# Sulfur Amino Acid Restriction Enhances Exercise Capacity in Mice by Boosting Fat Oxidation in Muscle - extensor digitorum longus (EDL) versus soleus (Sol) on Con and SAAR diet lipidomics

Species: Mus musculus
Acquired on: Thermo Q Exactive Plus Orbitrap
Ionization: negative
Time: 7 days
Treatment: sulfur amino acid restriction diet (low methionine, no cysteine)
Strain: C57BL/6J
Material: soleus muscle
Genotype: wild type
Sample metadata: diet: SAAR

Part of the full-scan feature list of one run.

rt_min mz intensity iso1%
17.86 720.354 5.6e4 -
17.86 454.172 4.3e4 -
17.89 283.118 7.3e4 -
17.89 805.611 7.3e4 -
17.89 228.205 5.2e4 -
17.89 745.278 4.9e4 -
17.89 371.124 4.7e4 -
17.89 463.234 4.0e4 -
17.91 209.155 6.0e4 -
17.91 646.954 5.6e4 -
17.91 475.256 5.0e4 -
17.91 424.424 4.7e4 -
17.93 204.940 7.5e4 -
17.93 773.599 7.2e4 -
17.93 692.960 4.0e4 -
17.96 758.946 1.7e5 50
17.96 768.711 1.4e5 56
17.96 798.721 1.0e5 -
17.96 742.973 9.1e4 -
17.96 389.273 8.3e4 -
17.96 283.110 8.0e4 -
17.96 811.730 7.5e4 -
17.96 255.101 7.5e4 -
17.96 776.433 5.0e4 -
17.96 441.263 4.7e4 -
17.96 771.365 4.5e4 -
17.98 774.674 6.6e4 -
17.98 417.322 6.0e4 -
17.98 709.648 4.4e4 -
17.98 338.240 4.4e4 -
18.00 591.609 1.9e5 -
18.00 287.150 4.9e4 -
18.00 728.533 4.1e4 -
18.03 202.903 5.2e4 -
18.03 567.297 5.1e4 -
18.03 831.558 4.6e4 -
18.05 940.854 1.4e5 -
18.05 873.864 8.7e4 67
18.05 427.307 7.8e4 -
18.05 519.281 5.6e4 -
18.07 836.457 1.0e5 -
18.07 935.876 5.9e4 -
18.07 982.774 5.8e4 -
18.07 257.176 5.4e4 -
18.10 736.681 1.6e5 58
18.10 461.239 6.4e4 -
18.10 741.320 5.6e4 -
18.10 415.197 5.6e4 -
18.10 814.601 4.4e4 -
18.12 341.270 6.1e4 -
18.12 772.361 5.6e4 -
18.12 665.967 4.6e4 -
18.14 758.972 1.7e5 54
18.14 825.629 9.1e4 -
18.14 742.998 8.6e4 -
18.14 808.740 7.5e4 -
18.14 821.644 7.1e4 -
18.14 313.130 6.7e4 -
18.14 807.609 6.1e4 -
18.14 736.226 5.3e4 -
18.14 734.958 4.8e4 -
18.17 605.624 9.4e4 51
18.19 255.087 7.2e4 -
18.19 726.672 6.9e4 -
18.19 985.882 6.9e4 -
18.19 812.736 6.1e4 -
18.19 240.981 5.8e4 -
18.19 311.223 5.6e4 -
18.19 447.224 5.5e4 -
18.19 371.171 5.1e4 -
18.19 433.141 4.9e4 -
18.19 566.128 4.7e4 -
18.21 761.302 1.0e5 -
18.21 744.282 9.9e4 -
18.21 713.586 7.3e4 -
18.21 758.651 6.1e4 -
18.21 689.966 5.5e4 -
18.21 270.252 5.3e4 -
18.21 999.770 4.8e4 -
18.24 843.854 1.6e5 76
18.24 684.602 1.2e5 -
18.24 505.499 9.2e4 -
18.24 255.105 8.9e4 -
18.24 723.542 7.7e4 -
18.24 295.155 7.6e4 -
18.24 267.144 7.0e4 -
18.24 780.709 6.3e4 -
18.24 553.281 6.2e4 -
18.24 879.505 5.0e4 -
18.24 978.799 4.6e4 -
18.26 758.939 1.0e5 -
18.26 369.301 8.3e4 -
18.26 782.590 6.2e4 -
18.26 381.231 4.8e4 -
18.28 766.614 6.9e4 -
18.28 271.192 6.5e4 -
18.28 571.498 6.1e4 -
18.28 698.604 6.0e4 -
18.28 225.113 5.9e4 -
18.28 425.364 5.8e4 -
18.28 343.213 5.7e4 -
18.28 211.986 5.3e4 -
18.28 343.140 4.6e4 -
18.31 721.028 5.7e4 -
18.31 269.103 5.7e4 -
18.31 239.093 5.0e4 -
18.33 950.433 1.4e5 56
18.33 411.348 5.5e4 -
18.33 269.140 5.3e4 -
18.33 366.271 4.8e4 -
18.35 620.643 1.0e5 -
18.35 834.604 6.3e4 -
18.35 750.699 6.1e4 -
18.35 299.114 5.3e4 -
18.35 343.176 5.1e4 -
18.38 385.140 7.4e4 -
18.38 353.216 6.7e4 -
18.38 257.176 6.4e4 -
18.38 754.583 6.2e4 -
18.38 433.208 4.6e4 -
18.40 686.569 7.3e4 -
18.40 805.611 7.2e4 -
18.40 747.645 6.8e4 -
18.40 277.145 6.4e4 -
18.40 217.108 5.8e4 -
18.40 978.799 4.3e4 -
18.42 801.843 6.0e4 -
18.42 519.149 5.5e4 -
18.42 383.317 5.4e4 -
18.45 761.290 1.0e5 -
18.45 283.416 9.1e4 -
18.45 312.299 6.8e4 -
18.45 427.234 6.1e4 -
18.45 915.912 6.0e4 -
18.45 311.223 5.5e4 -
18.45 502.209 5.0e4 -
18.47 796.739 1.4e5 -
18.47 634.660 9.8e4 -
18.47 719.616 8.4e4 -
18.47 722.650 6.8e4 -
18.47 497.215 6.2e4 -
18.47 201.904 4.8e4 -
18.49 719.345 5.9e4 -
18.52 760.282 1.7e5 -
18.52 989.923 1.7e5 67
18.52 744.267 9.1e4 53
18.52 224.827 8.7e4 -
18.52 403.264 8.2e4 -
18.52 447.224 6.3e4 -
18.52 816.565 6.1e4 -
18.52 568.125 4.3e4 -
18.54 633.656 1.8e5 -
18.54 764.714 1.1e5 -
18.54 971.876 8.9e4 66
18.54 769.350 8.6e4 -
18.54 999.771 6.0e4 -
18.56 758.951 1.9e5 -
18.56 742.977 1.1e5 -
18.56 864.487 7.6e4 -
18.56 758.651 5.9e4 -
18.56 313.218 4.9e4 -
18.59 985.842 8.7e4 -
18.59 239.202 6.3e4 -
18.59 454.172 6.3e4 -
18.59 271.155 5.6e4 -
18.59 433.141 5.3e4 -
18.59 552.341 5.2e4 -
18.61 414.159 4.7e4 -
18.61 301.202 4.7e4 -
18.63 240.981 6.4e4 -
18.63 371.124 6.0e4 -
18.63 803.631 6.0e4 -
18.63 227.165 5.9e4 -
18.63 313.175 5.9e4 -
18.63 242.997 5.6e4 -
18.63 571.498 5.6e4 -
18.63 350.126 5.4e4 -
18.66 810.757 1.8e5 59
18.66 885.901 1.3e5 63
18.66 647.672 9.6e4 -
18.66 418.196 5.2e4 -
18.68 766.729 2.0e5 47
18.68 793.541 1.5e5 -
18.68 734.941 6.3e4 -
18.68 743.981 5.3e4 -
18.70 863.618 9.7e4 -
18.70 347.171 6.0e4 -
18.70 258.921 4.8e4 -
18.73 736.209 5.9e4 -
18.75 698.605 7.3e4 -
18.75 327.218 7.2e4 -
18.75 425.257 6.0e4 -
18.75 213.077 6.0e4 -
18.77 761.311 9.5e4 -
18.77 748.387 8.9e4 -
18.77 804.294 7.2e4 -
18.77 382.171 6.8e4 -
18.77 807.609 6.5e4 -
18.77 312.299 5.8e4 -
18.77 415.197 5.0e4 -
